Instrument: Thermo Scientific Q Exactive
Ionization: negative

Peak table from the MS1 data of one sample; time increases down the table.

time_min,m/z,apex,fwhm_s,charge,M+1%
1.91,382.302,6.3e4,2,-,-
1.91,236.096,6.2e4,4,-,-
1.91,367.244,6.1e4,4,-,-
1.91,455.205,6.0e4,2,-,-
1.91,104.021,6.0e4,5,-,-
1.91,196.011,5.8e4,5,-,-
1.91,241.217,5.7e4,4,-,-
1.91,239.129,5.3e4,4,-,-
1.91,435.203,4.6e4,2,-,-
1.91,139.076,3.4e4,32,-,-
1.92,602.346,3.3e5,3,1,30
1.92,334.056,3.2e5,2,-,-
1.92,95.025,3.0e5,3,-,-
1.92,578.302,2.9e5,3,1,30
1.92,480.309,2.8e5,2,-,-
1.92,259.119,2.8e5,2,-,-
1.92,319.176,2.6e5,4,-,-
1.92,317.161,2.5e5,3,-,-
1.92,339.145,2.3e5,3,-,-
1.92,273.134,2.2e5,2,-,-
1.92,578.346,2.0e5,3,-,-
1.92,356.104,2.0e5,2,-,-
1.92,187.098,1.8e5,4,-,-
1.92,213.150,1.8e5,3,-,-
1.92,430.390,1.8e5,3,1,28
1.92,331.176,1.6e5,2,-,-
1.92,554.302,1.5e5,3,-,-
1.92,105.017,1.5e5,4,-,-
1.92,840.575,1.5e5,4,1,52
1.92,452.278,1.5e5,3,-,-
1.92,333.192,1.4e5,2,-,-
1.92,599.320,1.3e5,2,-,-
1.92,253.145,1.3e5,2,-,-
1.92,816.531,1.3e5,3,1,46
1.92,347.171,1.3e5,2,-,-
1.92,333.156,1.2e5,3,-,-
1.92,333.092,1.2e5,2,-,-
1.92,192.049,1.2e5,2,-,-
1.92,229.108,1.2e5,2,-,-
1.92,184.098,1.1e5,4,-,-
1.92,365.182,1.1e5,2,-,-
1.92,381.192,1.1e5,2,-,-
1.92,580.362,1.1e5,2,-,-
1.92,163.077,1.0e5,3,-,-
1.92,315.145,9.9e4,2,-,-
1.92,277.129,9.7e4,4,-,-
1.92,556.317,9.7e4,2,-,-
1.92,271.119,9.7e4,2,-,-
1.92,512.269,9.2e4,2,-,-
1.92,391.198,8.9e4,2,-,-
1.92,172.098,8.8e4,20,-,-
1.92,275.114,8.6e4,2,-,-
1.92,375.203,8.5e4,2,-,-
1.92,201.113,8.5e4,3,-,-
1.92,257.140,8.4e4,3,-,-
1.92,243.124,8.3e4,4,-,-
1.92,500.278,8.2e4,2,-,-
1.92,405.213,7.7e4,3,-,-
1.92,287.150,7.6e4,2,-,-
1.92,147.066,7.5e4,4,-,-
1.92,301.166,7.4e4,3,-,-
1.92,229.145,7.3e4,2,-,-
1.92,133.992,7.2e4,3,-,-
1.92,303.145,6.9e4,3,-,-
1.92,335.171,6.9e4,4,-,-
1.92,231.087,6.8e4,3,-,-
1.92,373.187,6.6e4,2,-,-
1.92,816.575,6.5e4,4,-,-
1.92,361.187,6.2e4,4,-,-
1.92,137.072,6.2e4,4,-,-
1.92,595.288,6.1e4,2,-,-
1.92,541.150,6.1e4,2,-,-
1.92,357.192,5.8e4,2,-,-
1.92,164.035,5.2e4,5,-,-
1.92,227.165,5.2e4,4,-,-
1.92,257.103,5.1e4,4,-,-
1.92,155.108,5.1e4,7,-,-
1.92,319.140,4.9e4,4,-,-
1.92,217.108,4.5e4,5,-,-
1.92,245.139,4.3e4,4,-,-
1.92,165.056,4.2e4,11,-,-
1.92,321.156,4.1e4,6,-,-
1.92,154.051,4.0e4,5,-,-
1.92,233.103,3.5e4,19,-,-
1.93,98.967,2.6e5,6,-,-
1.93,215.092,1.7e5,3,-,-
1.93,264.008,1.7e5,3,-,-
1.93,159.030,1.0e5,2,-,-
1.93,247.990,8.9e4,2,-,-
1.93,291.145,6.0e4,14,-,-
1.94,167.837,3.6e5,7,-,-
1.94,166.835,2.0e5,3,-,-
1.94,164.838,1.6e5,11,-,-
1.94,168.832,8.1e4,9,-,-
1.94,79.957,4.7e4,9,-,-
1.94,136.893,4.4e4,16,-,-
1.94,138.876,3.8e4,4,-,-
1.94,205.072,3.4e4,6,-,-
1.95,305.161,2.2e5,7,1,18
1.95,121.072,4.1e4,21,-,-
1.96,135.895,2.4e5,14,-,-
1.96,201.802,2.0e5,13,-,-
1.96,166.835,1.6e5,14,-,-
1.96,141.070,1.4e5,14,-,-
1.96,122.037,6.1e4,4,-,-
1.96,185.072,5.3e4,4,-,-
1.97,193.815,9.6e4,12,-,-
1.97,132.946,4.2e4,22,-,-
1.98,192.067,1.8e5,11,1,10
1.98,140.964,1.4e5,6,-,-
1.98,180.860,7.8e4,12,-,-
1.98,178.859,4.5e4,12,-,-
1.98,174.861,4.1e4,13,-,-
1.98,175.965,3.3e4,29,-,-
1.99,153.869,2.0e5,12,-,-
1.99,155.866,1.3e5,13,-,-
1.99,267.054,5.6e4,9,-,-
1.99,202.026,4.3e4,17,-,-
1.99,177.860,4.2e4,14,-,-
1.99,194.906,4.1e4,14,-,-
2.00,132.886,9.5e4,25,-,-
2.00,156.866,3.4e4,15,-,-
2.01,182.930,3.3e5,6,1,11
2.01,159.905,8.7e4,7,-,-
2.01,179.038,6.8e4,19,-,-
2.01,253.942,3.4e4,13,-,-
2.02,201.025,3.4e5,20,1,6
2.02,140.963,1.3e5,9,-,-
2.02,209.949,6.8e4,5,-,-
2.02,234.976,5.4e4,11,-,-
2.02,161.842,3.8e4,14,-,-
2.02,160.044,3.5e4,12,-,-
2.03,216.981,2.2e5,20,-,-
2.03,223.020,5.6e4,9,-,-
2.04,125.899,1.3e5,16,-,-
2.05,125.900,1.7e5,15,-,-
2.05,127.897,6.8e4,15,-,-
2.06,199.964,3.6e4,15,-,-
2.09,152.937,3.8e4,39,-,-
2.14,178.051,2.3e5,13,-,-
2.14,90.019,9.4e4,21,-,-
2.14,277.941,3.2e4,38,-,-
2.15,163.988,4.7e4,38,-,-
2.16,170.997,4.1e4,22,-,-
2.20,166.018,9.6e4,29,-,-
2.20,208.061,5.1e4,26,-,-
2.26,141.071,3.9e4,8,-,-
2.30,146.028,5.5e4,18,-,-
2.35,96.922,2.2e5,72,-,-
2.35,241.965,4.9e4,36,-,-
2.40,118.001,8.5e4,17,-,-
2.40,202.929,3.2e4,19,-,-
2.41,182.002,5.6e4,17,-,-
2.41,183.999,5.6e4,19,-,-
2.41,353.987,4.7e4,11,-,-
2.41,349.996,3.7e4,12,-,-
2.42,328.484,2.7e5,11,-,-
2.42,106.923,1.5e5,13,-,-
2.42,116.004,1.2e5,18,-,-
2.42,91.967,1.0e5,12,-,-
2.42,222.010,5.6e4,17,-,-
2.42,409.986,5.5e4,10,-,-
2.42,198.934,4.9e4,20,-,-
2.42,276.932,4.2e4,22,-,-
2.42,497.659,4.0e4,4,-,-
2.42,148.864,3.9e4,37,-,-
2.42,500.321,3.8e4,8,-,-
2.43,125.946,2.7e5,13,-,-
2.43,74.940,2.6e5,14,-,-
2.43,330.481,2.5e5,11,-,-
2.43,327.486,1.3e5,10,-,-
2.43,354.986,1.2e5,11,-,-
2.43,102.020,7.3e4,11,-,-
2.43,332.478,6.0e4,12,-,-
2.43,498.990,4.8e4,11,-,-
2.43,499.656,4.6e4,10,-,-
2.43,305.977,4.6e4,11,-,-
2.43,237.003,4.3e4,21,-,-
2.43,515.992,4.1e4,8,-,-
2.44,329.483,3.1e5,11,-,-
2.44,199.970,1.7e5,13,-,-
2.44,355.984,1.6e5,9,-,-
2.44,248.979,1.6e5,11,-,-
2.44,356.983,1.6e5,10,-,-
2.44,301.983,1.5e5,10,-,-
2.44,331.480,1.4e5,10,-,-
2.44,462.989,1.3e5,10,1,38
2.44,303.980,1.3e5,10,-,-
2.44,250.976,1.1e5,11,-,-
2.44,246.982,1.0e5,12,-,-
2.44,357.982,8.8e4,10,-,-
2.44,460.992,7.0e4,12,-,-
2.44,299.986,6.4e4,12,-,-
2.44,498.325,5.5e4,8,-,-
2.44,358.980,5.1e4,10,-,-
2.44,110.917,5.0e4,13,-,-
2.44,407.989,4.8e4,10,-,-
2.44,461.991,4.2e4,10,-,-
2.44,326.487,4.0e4,10,-,-
2.44,235.006,4.0e4,17,-,-
